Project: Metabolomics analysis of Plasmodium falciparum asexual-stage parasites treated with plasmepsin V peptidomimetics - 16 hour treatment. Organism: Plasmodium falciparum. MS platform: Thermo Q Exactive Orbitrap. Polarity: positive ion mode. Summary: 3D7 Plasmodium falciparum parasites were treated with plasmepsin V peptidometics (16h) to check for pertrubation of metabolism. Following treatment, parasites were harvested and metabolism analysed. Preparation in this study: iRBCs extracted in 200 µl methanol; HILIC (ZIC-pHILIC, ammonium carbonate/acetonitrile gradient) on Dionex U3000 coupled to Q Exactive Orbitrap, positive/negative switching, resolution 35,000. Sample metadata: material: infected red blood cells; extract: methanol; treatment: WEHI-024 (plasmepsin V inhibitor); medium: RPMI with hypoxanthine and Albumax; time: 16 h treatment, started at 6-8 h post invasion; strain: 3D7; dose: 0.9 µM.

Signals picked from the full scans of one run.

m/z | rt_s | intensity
246.917 | 929 | 5.6e4
790.631 | 929 | 4.8e4
989.541 | 929 | 4.7e4
654.607 | 929 | 4.3e4
689.676 | 929 | 4.1e4
360.238 | 930 | 2.0e5
204.005 | 930 | 1.5e5
1078.474 | 930 | 6.1e4
542.742 | 930 | 4.3e4
150.026 | 930 | 4.2e4
138.919 | 931 | 3.7e5
378.785 | 931 | 3.7e5
96.928 | 931 | 3.0e5
840.609 | 931 | 2.3e5
414.742 | 931 | 2.2e5
478.742 | 931 | 2.2e5
180.871 | 931 | 1.3e5
938.568 | 931 | 1.1e5
284.872 | 931 | 4.7e4
1140.475 | 931 | 4.4e4
640.698 | 932 | 3.3e5
278.829 | 932 | 3.0e5
540.742 | 932 | 2.0e5
778.609 | 932 | 1.9e5
876.567 | 932 | 1.6e5
269.053 | 932 | 8.4e4
908.565 | 932 | 8.4e4
250.843 | 932 | 8.2e4
709.652 | 932 | 5.6e4
307.009 | 932 | 4.1e4
143.154 | 932 | 3.9e4
265.131 | 933 | 3.3e5
360.739 | 933 | 7.0e4
1058.496 | 933 | 5.0e4
309.129 | 933 | 4.7e4
235.092 | 933 | 4.0e4
813.682 | 933 | 3.8e4
145.097 | 933 | 3.7e4
238.875 | 934 | 1.4e5
807.610 | 934 | 6.9e4
